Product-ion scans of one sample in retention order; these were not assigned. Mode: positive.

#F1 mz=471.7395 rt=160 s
(86.0971,100)
(110.0720,12)
(132.1041,86)
(159.0924,14)
(245.1867,15)
(296.1561,13)
(307.1298,10)
(312.1463,12)
(324.1433,22)
(330.9464,14)
(350.1420,11)
(397.6858,15)
(400.9345,11)
(406.6718,12)

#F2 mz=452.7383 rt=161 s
(157.0990,12)
(172.1136,8)
(239.0829,7)
(246.9550,9)
(254.1548,7)
(263.1396,100)
(264.1513,15)
(347.1929,19)
(350.1738,10)
(370.1888,8)
(370.7017,9)
(382.0150,9)
(409.2348,8)
(444.2295,8)

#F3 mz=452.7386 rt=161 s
(155.0815,5)
(157.0950,6)
(210.9565,5)
(263.1387,100)
(264.1395,6)
(300.1453,5)
(312.6685,7)
(321.6708,20)
(370.1990,16)
(370.7091,7)
(404.2250,6)
(408.2385,5)
(444.2325,5)
(452.7348,18)

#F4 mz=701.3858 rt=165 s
(83.0210,10)
(127.1282,8)
(402.1137,8)
(436.8028,8)
(531.0480,8)
(582.5317,9)
(582.7798,8)
(584.1106,8)
(604.8115,8)
(617.8905,9)
(644.0101,89)
(645.0124,12)
(654.4785,8)
(701.3921,100)

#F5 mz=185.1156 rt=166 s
(86.9416,9)
(98.9907,8)
(116.9766,11)
(121.9561,11)
(124.0421,8)
(124.9486,11)
(127.0926,9)
(145.1020,8)
(149.0619,9)
(161.9732,20)
(163.1133,10)
(163.9480,10)
(169.0463,10)
(185.1167,100)

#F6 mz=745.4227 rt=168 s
(86.0910,9)
(135.0028,10)
(308.2215,13)
(564.3917,10)
(576.1028,11)
(598.3394,12)
(602.0130,10)
(644.0236,18)
(649.6110,10)
(681.3934,13)
(689.8930,12)
(705.9788,13)
(739.3768,12)
(745.4172,100)

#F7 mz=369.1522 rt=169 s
(84.0798,11)
(126.1282,15)
(181.0058,7)
(189.0562,9)
(193.1227,13)
(206.0161,8)
(237.1504,9)
(249.1056,8)
(278.9144,9)
(287.0576,6)
(320.9586,6)
(352.8670,12)
(360.0172,7)
(369.1521,100)

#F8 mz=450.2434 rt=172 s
(144.0820,12)
(159.0338,9)
(197.1054,14)
(221.1375,10)
(228.1735,11)
(258.0155,18)
(273.0766,19)
(293.8691,9)
(348.9476,11)
(358.8038,10)
(416.1450,10)
(447.2586,9)
(447.7400,11)
(450.2472,100)

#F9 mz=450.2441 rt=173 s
(166.0917,15)
(212.8820,10)
(275.1645,10)
(293.8056,10)
(303.9003,10)
(306.7077,17)
(321.2103,9)
(365.7867,9)
(368.9733,8)
(371.0845,13)
(386.0123,10)
(389.9702,8)
(435.1446,17)
(450.2466,100)

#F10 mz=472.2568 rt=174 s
(162.9110,9)
(202.1156,10)
(266.8722,7)
(269.9255,8)
(299.8195,9)
(346.1376,8)
(354.9594,6)
(387.7885,9)
(413.2249,10)
(416.9805,9)
(426.0318,7)
(430.8342,7)
(470.2986,10)
(472.2585,100)

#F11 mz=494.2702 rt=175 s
(89.0601,9)
(144.0804,10)
(177.1202,16)
(218.9179,7)
(254.1394,8)
(257.1874,7)
(269.0602,7)
(342.3854,9)
(360.9669,7)
(407.8092,10)
(431.1783,7)
(436.6523,7)
(492.2375,7)
(494.2697,100)

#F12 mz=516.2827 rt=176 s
(144.0770,11)
(176.0226,9)
(199.0260,13)
(299.0078,9)
(312.0464,8)
(322.8708,13)
(343.1939,18)
(345.1527,10)
(354.1622,12)
(414.3796,10)
(434.7785,9)
(459.9266,14)
(505.7835,13)
(516.2856,100)

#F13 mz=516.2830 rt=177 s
(133.0778,16)
(199.0235,17)
(233.0838,13)
(277.9170,8)
(280.9081,8)
(303.1940,13)
(313.1205,11)
(343.1852,18)
(357.9338,9)
(405.0497,9)
(461.1089,8)
(480.9286,9)
(493.0436,8)
(516.2845,100)

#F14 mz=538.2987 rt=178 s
(80.9447,7)
(166.0903,7)
(188.1068,7)
(199.1248,7)
(221.1582,7)
(346.9402,15)
(386.7478,8)
(389.2483,8)
(421.1422,7)
(483.2652,8)
(535.8367,11)
(536.1677,9)
(536.3261,11)
(538.2938,100)

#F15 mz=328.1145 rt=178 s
(119.9976,7)
(148.0478,7)
(210.8932,8)
(243.0897,6)
(246.8811,6)
(262.8961,6)
(264.0827,6)
(265.8511,12)
(279.9176,7)
(281.1137,5)
(284.8286,7)
(293.1731,7)
(295.1367,6)
(328.1111,100)

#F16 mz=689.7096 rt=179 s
(86.0987,19)
(173.1285,100)
(201.1215,25)
(217.1321,13)
(227.1011,12)
(240.1321,15)
(245.1274,19)
(246.1310,11)
(374.2024,11)
(419.2571,13)
(470.7685,13)
(515.9703,15)
(656.6810,12)
(671.8627,12)

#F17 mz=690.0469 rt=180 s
(86.0977,19)
(129.1024,16)
(173.1291,100)
(201.1239,68)
(233.1389,13)
(240.0957,20)
(257.1658,16)
(343.2075,12)
(344.1613,16)
(491.2552,16)
(642.8552,15)
(656.5265,13)
(656.6932,14)
(687.3784,13)

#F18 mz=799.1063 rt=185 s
(86.0958,23)
(215.1400,19)
(230.1105,22)
(243.1340,36)
(314.1723,100)
(315.1812,49)
(399.2415,18)
(399.2713,18)
(401.2177,18)
(427.2649,46)
(430.2215,27)
(474.2714,20)
(628.6458,20)
(799.1036,56)

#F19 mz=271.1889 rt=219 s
(178.0293,7)
(230.2455,3)
(246.9921,3)
(255.1449,6)
(256.2601,3)
(271.1884,100)

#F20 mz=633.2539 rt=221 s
(192.8244,6)
(223.0154,6)
(225.1018,6)
(276.0830,8)
(294.1593,6)
(299.1393,49)
(299.2485,7)
(315.1474,9)
(327.0983,6)
(399.2567,7)
(427.1429,6)
(429.1716,13)
(472.0928,7)
(633.2584,100)

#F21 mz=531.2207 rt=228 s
(177.0473,10)
(213.9742,10)
(336.1639,15)
(355.1898,77)
(356.1962,17)
(366.0097,10)
(409.0744,15)
(447.2176,12)
(464.8222,11)
(467.1561,15)
(484.9575,13)
(485.2015,12)
(508.2947,13)
(531.2271,100)

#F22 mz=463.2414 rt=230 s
(113.0231,17)
(141.0180,50)
(191.1072,62)
(192.1144,18)
(205.1264,47)
(245.1601,17)
(269.1905,16)
(271.2455,21)
(285.1823,11)
(287.2021,100)
(288.2026,24)
(289.2116,11)
(296.0480,10)
(463.2366,41)

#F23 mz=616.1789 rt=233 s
(209.0562,3)
(241.9408,3)
(290.9271,3)
(416.9913,4)
(475.7666,3)
(480.2058,3)
(498.1590,9)
(499.1588,5)
(522.2244,3)
(539.9994,3)
(557.1642,15)
(558.1699,7)
(614.1794,5)
(616.1785,100)

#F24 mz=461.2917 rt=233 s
(101.0600,13)
(109.1041,13)
(152.1031,11)
(185.1038,11)
(205.0508,16)
(209.1360,11)
(217.1250,15)
(269.1951,26)
(281.8552,11)
(287.1678,12)
(287.2041,100)
(288.2088,24)
(385.3805,12)
(461.2963,52)

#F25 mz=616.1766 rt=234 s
(245.9405,1)
(440.2382,1)
(468.1245,1)
(469.9985,1)
(498.1483,7)
(499.1552,5)
(500.1584,1)
(555.1644,1)
(557.1627,14)
(558.1646,5)
(559.1684,1)
(613.1940,1)
(614.1810,8)
(616.1774,100)

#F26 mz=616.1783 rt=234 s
(483.1418,1)
(496.1539,1)
(497.1504,1)
(498.1500,8)
(499.1540,3)
(500.1611,1)
(555.1669,2)
(556.1783,1)
(557.1614,14)
(558.0186,1)
(558.1650,6)
(559.1658,1)
(614.1831,8)
(616.1768,100)

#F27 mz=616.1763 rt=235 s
(498.1520,2)
(499.1513,1)
(555.1690,1)
(557.1628,13)
(558.1613,3)
(559.1740,1)
(614.1805,7)
(616.1771,100)

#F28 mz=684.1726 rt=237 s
(124.0785,13)
(382.9159,12)
(444.9897,13)
(445.2901,11)
(536.9583,18)
(547.4810,11)
(552.6569,14)
(594.1664,31)
(623.3365,14)
(638.1572,17)
(654.1717,15)
(656.1673,100)
(657.1674,67)
(658.1766,26)

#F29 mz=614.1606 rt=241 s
(99.0814,5)
(271.1118,5)
(441.8638,5)
(469.1190,6)
(496.1739,6)
(498.1499,34)
(499.1555,17)
(557.1633,100)
(558.1027,5)
(558.1675,28)
(559.1529,8)
(572.1376,12)
(583.2338,5)
(588.3796,5)

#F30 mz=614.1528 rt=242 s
(194.0841,16)
(384.1291,15)
(390.1655,15)
(410.1121,18)
(435.3052,20)
(436.7521,15)
(476.1683,25)
(498.1590,42)
(555.1577,17)
(557.1570,100)
(558.1799,27)
(559.1669,17)
(572.1462,72)
(586.1627,24)

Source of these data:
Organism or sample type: Homo sapiens
Instrument: maXis
Preparation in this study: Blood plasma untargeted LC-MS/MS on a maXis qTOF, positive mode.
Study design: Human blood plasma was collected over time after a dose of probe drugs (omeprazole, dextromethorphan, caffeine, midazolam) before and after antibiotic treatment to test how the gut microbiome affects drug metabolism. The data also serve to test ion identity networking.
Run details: time: 240 min after dosing; material: blood plasma; method: LC-MS/MS positive mode maXis; clinical group: after antibiotics; treatment: probe drugs (omeprazole, dextromethorphan, caffeine, midazolam)
Dataset: INN - Drug Metabolism Blood
